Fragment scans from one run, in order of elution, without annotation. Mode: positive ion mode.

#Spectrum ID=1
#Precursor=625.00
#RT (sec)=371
M/Z | Intensity
----- | -----
455.350 | 17.9
453.212 | 20.9
452.207 | 67.7
442.352 | 14.5
437.341 | 17.8
433.277 | 15.7
428.337 | 23.5
314.233 | 16.9
242.208 | 17.7
142.123 | 20.8
135.081 | 14.6
123.081 | 30.3
112.112 | 100.0
105.033 | 15.7

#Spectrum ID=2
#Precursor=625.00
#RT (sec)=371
M/Z | Intensity
----- | -----
452.207 | 41.8
433.277 | 16.4
428.336 | 22.6
389.250 | 16.1
314.232 | 16.4
258.221 | 15.1
242.209 | 17.6
142.123 | 21.2
135.081 | 16.2
123.081 | 30.6
119.086 | 15.0
115.055 | 14.6
112.112 | 100.0
91.054 | 16.1

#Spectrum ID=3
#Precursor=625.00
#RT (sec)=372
M/Z | Intensity
----- | -----
433.278 | 19.7
428.337 | 26.1
389.251 | 17.3
349.199 | 15.2
314.233 | 15.7
258.222 | 15.8
242.208 | 17.7
142.123 | 22.3
135.081 | 15.5
128.063 | 18.1
123.081 | 34.1
115.055 | 17.0
112.112 | 100.0
91.055 | 20.5

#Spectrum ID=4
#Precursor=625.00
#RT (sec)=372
M/Z | Intensity
----- | -----
433.278 | 21.2
428.336 | 24.9
389.252 | 19.8
381.132 | 18.8
314.232 | 18.5
258.222 | 16.5
242.210 | 17.1
142.122 | 21.6
135.081 | 16.8
128.062 | 17.4
123.081 | 38.7
115.055 | 19.8
112.112 | 100.0
91.054 | 23.8

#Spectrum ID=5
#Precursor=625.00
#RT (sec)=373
M/Z | Intensity
----- | -----
433.275 | 18.2
428.337 | 24.9
414.168 | 25.1
381.131 | 26.4
233.093 | 17.9
142.123 | 20.5
135.081 | 17.4
128.062 | 17.8
123.081 | 41.3
119.086 | 17.6
115.054 | 19.8
112.112 | 100.0
109.066 | 17.0
91.055 | 28.7

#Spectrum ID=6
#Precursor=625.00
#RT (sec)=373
M/Z | Intensity
----- | -----
428.337 | 27.2
414.166 | 24.9
381.132 | 32.5
335.183 | 18.5
258.222 | 18.3
242.209 | 20.6
233.093 | 20.4
142.123 | 22.1
128.063 | 19.3
123.081 | 49.3
115.055 | 20.2
112.112 | 100.0
109.065 | 19.1
91.054 | 31.9

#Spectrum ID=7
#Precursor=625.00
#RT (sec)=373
M/Z | Intensity
----- | -----
428.336 | 23.1
414.167 | 19.2
381.131 | 28.1
349.199 | 17.1
335.184 | 21.5
270.222 | 18.8
258.222 | 18.1
142.123 | 22.4
128.063 | 20.1
123.081 | 49.1
115.055 | 20.3
112.112 | 100.0
109.066 | 18.7
91.054 | 28.9

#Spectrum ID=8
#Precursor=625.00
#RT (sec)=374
M/Z | Intensity
----- | -----
428.336 | 24.7
381.132 | 20.7
335.185 | 19.2
270.221 | 23.3
258.221 | 18.7
242.210 | 18.7
221.093 | 17.7
142.122 | 22.4
128.063 | 19.9
123.081 | 47.9
115.055 | 20.4
112.112 | 100.0
109.066 | 18.1
91.055 | 25.7

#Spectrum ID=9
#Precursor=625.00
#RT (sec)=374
M/Z | Intensity
----- | -----
428.336 | 25.5
421.223 | 17.6
335.184 | 19.9
291.159 | 18.0
270.222 | 24.9
258.222 | 20.8
242.211 | 18.7
142.123 | 21.6
128.063 | 17.7
123.081 | 46.5
115.055 | 20.6
112.112 | 100.0
109.066 | 19.5
91.054 | 23.2

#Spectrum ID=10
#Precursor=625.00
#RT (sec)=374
M/Z | Intensity
----- | -----
556.241 | 26.2
428.336 | 25.5
349.198 | 19.2
335.184 | 20.2
291.158 | 21.2
270.221 | 22.7
258.222 | 23.1
242.209 | 19.3
142.123 | 22.2
128.063 | 19.0
123.081 | 48.8
115.055 | 21.7
112.112 | 100.0
91.054 | 20.9

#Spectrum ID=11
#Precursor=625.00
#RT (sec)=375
M/Z | Intensity
----- | -----
556.241 | 25.1
428.336 | 23.5
349.199 | 18.6
335.183 | 18.7
291.157 | 23.7
270.221 | 21.3
258.222 | 22.6
242.210 | 18.0
142.123 | 23.6
128.062 | 18.9
123.081 | 45.8
119.086 | 17.9
115.055 | 17.9
112.112 | 100.0

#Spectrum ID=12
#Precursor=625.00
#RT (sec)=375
M/Z | Intensity
----- | -----
556.242 | 19.2
428.336 | 25.5
421.220 | 17.8
349.199 | 18.5
291.158 | 28.8
270.222 | 19.0
258.221 | 23.0
242.211 | 18.5
142.123 | 20.2
128.062 | 18.3
123.081 | 43.4
119.086 | 18.3
115.055 | 19.1
112.112 | 100.0

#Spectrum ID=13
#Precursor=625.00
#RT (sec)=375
M/Z | Intensity
----- | -----
607.329 | 20.2
428.337 | 23.2
349.197 | 19.7
291.158 | 31.3
258.222 | 25.0
142.123 | 22.6
135.081 | 17.7
123.081 | 41.9
121.100 | 19.8
119.086 | 19.5
115.055 | 20.2
112.112 | 100.0
105.071 | 17.8
91.054 | 19.0

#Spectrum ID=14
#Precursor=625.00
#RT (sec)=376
M/Z | Intensity
----- | -----
607.330 | 21.5
428.337 | 24.7
349.198 | 21.1
291.158 | 33.6
258.222 | 28.8
254.191 | 21.2
142.123 | 22.2
128.064 | 20.1
123.081 | 48.1
119.086 | 19.8
115.054 | 20.9
112.112 | 100.0
105.070 | 21.4
91.055 | 21.3

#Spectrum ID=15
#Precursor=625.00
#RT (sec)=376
M/Z | Intensity
----- | -----
607.330 | 20.8
428.336 | 25.3
421.220 | 20.7
291.157 | 34.5
258.222 | 29.9
254.190 | 24.6
142.123 | 23.6
123.081 | 45.3
121.099 | 19.4
119.085 | 20.6
115.055 | 21.2
112.112 | 100.0
109.066 | 19.9
91.054 | 20.8

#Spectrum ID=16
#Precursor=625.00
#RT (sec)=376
M/Z | Intensity
----- | -----
428.336 | 24.6
291.158 | 35.6
258.222 | 30.1
254.190 | 35.1
152.107 | 22.5
142.123 | 23.3
135.081 | 22.5
123.081 | 54.7
121.100 | 20.5
119.085 | 21.1
115.055 | 21.4
112.112 | 100.0
107.086 | 21.7
91.054 | 20.8

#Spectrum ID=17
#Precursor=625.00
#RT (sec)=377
M/Z | Intensity
----- | -----
428.337 | 24.3
349.199 | 21.9
291.158 | 31.6
258.222 | 30.3
254.190 | 35.3
142.123 | 22.9
135.081 | 23.5
123.081 | 51.8
121.100 | 22.6
119.086 | 25.5
115.055 | 25.5
112.112 | 100.0
107.085 | 23.6
91.055 | 23.6

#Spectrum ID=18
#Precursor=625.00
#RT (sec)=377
M/Z | Intensity
----- | -----
485.180 | 26.7
455.193 | 24.8
428.336 | 25.3
369.196 | 26.8
353.226 | 32.5
349.198 | 24.5
291.157 | 29.0
258.222 | 33.4
254.191 | 33.8
142.123 | 25.2
123.081 | 52.4
115.056 | 27.0
112.112 | 100.0
91.055 | 25.7

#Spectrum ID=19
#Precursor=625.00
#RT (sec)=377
M/Z | Intensity
----- | -----
485.178 | 30.6
428.336 | 27.4
393.225 | 23.1
369.195 | 44.3
353.228 | 43.4
291.157 | 25.4
258.221 | 30.9
254.191 | 27.0
142.123 | 27.1
123.081 | 49.5
121.100 | 22.3
115.054 | 24.0
112.113 | 100.0
91.055 | 23.3

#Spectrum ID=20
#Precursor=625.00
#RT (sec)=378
M/Z | Intensity
----- | -----
485.179 | 31.1
437.246 | 25.8
428.336 | 26.5
421.220 | 28.0
393.223 | 25.5
369.195 | 47.1
353.229 | 55.8
291.157 | 26.4
258.222 | 32.0
142.123 | 25.3
123.081 | 55.6
115.055 | 26.4
112.112 | 100.0
91.054 | 26.2

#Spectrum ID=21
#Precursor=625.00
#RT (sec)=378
M/Z | Intensity
----- | -----
437.250 | 29.7
428.336 | 30.8
421.221 | 30.0
397.126 | 35.1
369.196 | 45.3
353.228 | 57.4
349.198 | 31.3
321.169 | 25.6
291.157 | 32.2
268.206 | 31.9
258.222 | 31.9
142.123 | 26.0
123.081 | 47.5
112.113 | 100.0

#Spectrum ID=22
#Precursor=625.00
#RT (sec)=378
M/Z | Intensity
----- | -----
437.247 | 29.2
428.335 | 33.7
421.222 | 30.6
397.126 | 45.5
369.196 | 48.0
353.228 | 55.8
349.199 | 31.8
347.184 | 32.3
291.158 | 38.9
268.206 | 44.7
258.222 | 36.7
242.207 | 37.1
123.081 | 50.5
112.112 | 100.0

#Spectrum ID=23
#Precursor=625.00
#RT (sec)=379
M/Z | Intensity
----- | -----
428.336 | 36.4
421.221 | 34.1
397.126 | 39.6
393.224 | 29.3
369.195 | 47.3
353.228 | 59.5
349.199 | 33.7
347.182 | 31.5
291.157 | 41.9
268.206 | 42.3
258.222 | 43.7
142.123 | 28.9
123.080 | 53.2
112.112 | 100.0

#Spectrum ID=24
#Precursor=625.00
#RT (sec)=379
M/Z | Intensity
----- | -----
428.337 | 31.5
421.219 | 27.1
397.126 | 26.6
369.195 | 52.9
365.193 | 28.9
353.228 | 65.0
349.200 | 29.8
347.183 | 27.1
291.158 | 35.1
268.204 | 26.2
258.222 | 47.3
142.123 | 26.9
123.081 | 48.0
112.112 | 100.0

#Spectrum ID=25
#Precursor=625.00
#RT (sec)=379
M/Z | Intensity
----- | -----
428.336 | 31.7
421.217 | 26.1
391.210 | 28.6
369.195 | 73.7
353.228 | 91.6
349.198 | 28.2
347.183 | 28.6
291.157 | 36.6
258.222 | 57.2
242.208 | 33.7
142.123 | 32.6
123.081 | 52.9
115.055 | 26.9
112.112 | 100.0

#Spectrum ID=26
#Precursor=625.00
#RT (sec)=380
M/Z | Intensity
----- | -----
477.301 | 22.3
428.336 | 22.5
421.220 | 24.3
391.210 | 21.1
369.196 | 75.7
353.228 | 100.0
333.172 | 21.8
291.158 | 23.8
258.222 | 45.0
135.081 | 21.8
123.081 | 41.0
115.055 | 22.7
112.112 | 77.8
91.054 | 22.7

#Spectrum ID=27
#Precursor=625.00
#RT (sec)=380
M/Z | Intensity
----- | -----
421.221 | 20.7
391.208 | 20.1
380.185 | 29.5
369.195 | 74.2
354.233 | 19.5
353.229 | 100.0
291.157 | 19.2
258.222 | 38.8
135.081 | 21.1
128.062 | 19.7
123.081 | 36.8
115.055 | 19.0
112.112 | 64.1
91.055 | 19.4

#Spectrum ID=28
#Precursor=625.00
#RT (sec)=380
M/Z | Intensity
----- | -----
421.220 | 23.9
380.183 | 42.2
369.194 | 77.3
354.232 | 21.7
353.228 | 100.0
270.221 | 22.3
258.221 | 41.9
254.191 | 20.7
135.081 | 28.9
123.081 | 38.5
119.086 | 21.9
115.055 | 23.0
112.112 | 74.5
91.054 | 24.8

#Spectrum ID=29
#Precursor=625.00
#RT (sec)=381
M/Z | Intensity
----- | -----
437.338 | 41.7
421.218 | 27.1
380.184 | 59.8
369.195 | 74.8
353.229 | 94.8
270.221 | 29.9
258.222 | 47.5
135.081 | 38.7
128.062 | 28.9
123.081 | 53.6
119.086 | 28.8
115.055 | 29.7
112.112 | 100.0
91.054 | 28.4

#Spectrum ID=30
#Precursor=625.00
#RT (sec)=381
M/Z | Intensity
----- | -----
437.338 | 59.2
380.185 | 48.2
369.196 | 40.6
353.229 | 58.0
270.220 | 31.4
258.222 | 40.9
254.190 | 27.7
149.024 | 30.0
135.081 | 40.5
128.063 | 27.2
123.081 | 55.4
115.055 | 28.5
112.112 | 100.0
91.055 | 27.4

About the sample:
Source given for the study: cover crops
Preparation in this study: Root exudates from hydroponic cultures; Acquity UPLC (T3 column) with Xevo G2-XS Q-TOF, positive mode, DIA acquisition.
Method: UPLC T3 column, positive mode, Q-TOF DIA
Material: root exudate
Setting: hydroponic
Study: CoverCrop RootExudates LCMS/MS DIA
MassIVE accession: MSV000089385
